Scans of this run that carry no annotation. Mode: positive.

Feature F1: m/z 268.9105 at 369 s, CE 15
strong (>30%): 106.073 132.903 135.870 139.865 146.104 156.998 185.909 208.868 210.901 231.833 234.022 241.195
medium (5-30%): 155.861 169.064 170.092 195.910 196.922 254.128

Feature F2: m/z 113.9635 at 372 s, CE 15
strong (>30%): 54.913 67.885 71.002 71.996 74.922 74.999 75.108 83.963 89.058 91.086 91.885 99.047 110.878
medium (5-30%): 89.042 104.111

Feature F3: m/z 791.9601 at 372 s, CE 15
strong (>30%): 84.081 110.072 184.071 301.116 507.271 585.623 627.316 652.529 690.889 693.061 693.211 721.671 741.741 752.971 788.288 790.075 790.298 791.949

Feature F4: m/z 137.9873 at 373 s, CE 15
strong (>30%): 96.963
medium (5-30%): 96.957 98.960 99.969

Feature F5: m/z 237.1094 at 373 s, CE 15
strong (>30%): 132.904 133.913 149.905 149.910 156.889
medium (5-30%): 93.073 127.055 129.068 150.914 151.041 151.920 165.069 167.917 176.970 179.000 180.100 184.020 237.111

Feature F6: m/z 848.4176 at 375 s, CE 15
strong (>30%): 84.044 84.081 120.080 758.637 783.519 792.087 810.317 811.138 815.207 828.961 832.947 836.377 837.327 840.278 842.999 843.262 846.161 848.415

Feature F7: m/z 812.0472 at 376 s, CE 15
strong (>30%): 110.072 120.081 184.070 655.366 661.789 694.348 695.855 744.837 757.263 766.499 771.009 777.989 780.675 786.669 786.830 792.544 799.637 809.749

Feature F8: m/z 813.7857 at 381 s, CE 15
strong (>30%): 86.096 111.075 120.081 129.101 173.056 184.074 288.064 311.297 589.197 635.089 671.500 726.770 735.867 736.353 744.342 793.791 794.741 805.361

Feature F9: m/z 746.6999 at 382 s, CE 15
strong (>30%): 69.069 84.081 192.099 201.119 311.216 377.200 457.071 467.361 567.252 591.261 611.638 637.832 645.964 649.158 669.297 693.360 697.337 736.068

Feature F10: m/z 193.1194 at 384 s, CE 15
strong (>30%): 59.062 62.089 68.893 81.919 106.125 113.083 125.959 133.165
medium (5-30%): 52.062 53.084 71.917 75.940 76.072 81.937 82.893 95.901 128.025 138.874

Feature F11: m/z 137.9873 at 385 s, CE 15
strong (>30%): 92.056 96.962 98.658 117.307
medium (5-30%): 83.076

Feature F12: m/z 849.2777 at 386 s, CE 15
strong (>30%): 120.081 515.242 625.268 653.319 688.842 703.857 727.094 731.020 784.685 791.936 794.017 796.273 814.576 824.805 831.397 834.486 837.575
medium (5-30%): 647.998

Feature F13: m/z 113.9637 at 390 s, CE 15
strong (>30%): 63.023

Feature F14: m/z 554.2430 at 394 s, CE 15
strong (>30%): 518.220 536.232 554.243
medium (5-30%): 488.207 500.210 501.215 519.218 519.230 520.227 537.239
weak (<5%): 246.007 392.115 476.213 488.216 490.218 502.211 518.178 538.239

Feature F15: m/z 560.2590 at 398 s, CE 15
strong (>30%): 560.260
weak (<5%): 144.994 500.206 516.188 518.212 518.227 519.227 520.216 535.207 536.234 537.243 542.243 554.224

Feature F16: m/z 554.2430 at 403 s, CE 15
strong (>30%): 554.242
medium (5-30%): 500.211 513.313 518.220 518.232 536.228 536.238 537.234
weak (<5%): 239.804 337.182 444.151 466.194 488.215 501.218 514.321 519.222 519.238 540.229

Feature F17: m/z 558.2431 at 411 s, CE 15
strong (>30%): 558.244
weak (<5%): 126.093 169.029 173.134 247.044 315.806 320.908 349.880 396.138 406.983 443.172 478.117 496.247 502.278 518.211 540.173 540.220 542.250

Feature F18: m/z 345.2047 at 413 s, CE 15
strong (>30%): 105.069 121.064 131.086 143.086 145.101 173.097 242.167 301.179 327.196 345.204
medium (5-30%): 91.054 128.062 147.080 155.086 163.110 171.117 175.110 227.144

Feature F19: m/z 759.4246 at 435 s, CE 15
strong (>30%): 184.073
medium (5-30%): 86.096 125.001 185.078 221.117
weak (<5%): 391.208 396.896 528.663 532.659 534.201 554.251 555.243 583.249 584.255 621.471 621.485 678.357 718.305

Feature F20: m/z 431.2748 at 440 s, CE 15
strong (>30%): 81.071 105.070 109.102 129.069 166.077 183.114 191.118 211.029 219.192 227.078 236.993 248.030 255.070 265.994 333.122 338.312 353.118 431.281

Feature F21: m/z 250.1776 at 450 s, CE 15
strong (>30%): 65.037 131.040 132.906 149.906 165.074 178.075 179.085 179.089 181.102 192.092 206.151 209.131
medium (5-30%): 166.962 185.924 187.146 199.151 208.938 210.096

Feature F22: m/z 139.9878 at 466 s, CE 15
strong (>30%): 89.041 98.960 109.084 128.062
medium (5-30%): 77.018 100.957

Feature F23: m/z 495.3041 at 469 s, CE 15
strong (>30%): 60.082 91.055 125.001 136.929 145.104 159.115 187.113 194.000 244.052 258.188 267.887 279.964 309.259 313.271 319.244 337.252 495.297 495.309

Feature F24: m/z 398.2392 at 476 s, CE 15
strong (>30%): 398.239
weak (<5%): 56.974 72.893 113.976 117.957 128.065 184.071 207.983 264.265 276.060 303.815 313.697 315.095 319.193 324.005 369.930 379.317 384.410

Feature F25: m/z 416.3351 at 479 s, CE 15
strong (>30%): 121.990 147.116 152.010 152.147 171.118 176.081 190.054 202.164 216.827 278.124 291.114 299.087 300.098 310.207 313.167 332.932 365.705 397.834

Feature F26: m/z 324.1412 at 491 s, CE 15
strong (>30%): 74.938 115.962 130.899 133.103 142.079 144.093 145.103 164.108 185.130 192.872 194.835 207.010 215.890 240.116 241.089 241.894 267.126 307.169

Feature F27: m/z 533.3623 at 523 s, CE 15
strong (>30%): 533.362

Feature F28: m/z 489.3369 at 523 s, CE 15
strong (>30%): 489.337

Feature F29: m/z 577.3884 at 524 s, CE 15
strong (>30%): 577.388

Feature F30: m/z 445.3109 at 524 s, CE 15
strong (>30%): 445.311

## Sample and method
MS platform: Waters SYNAPT G2-S
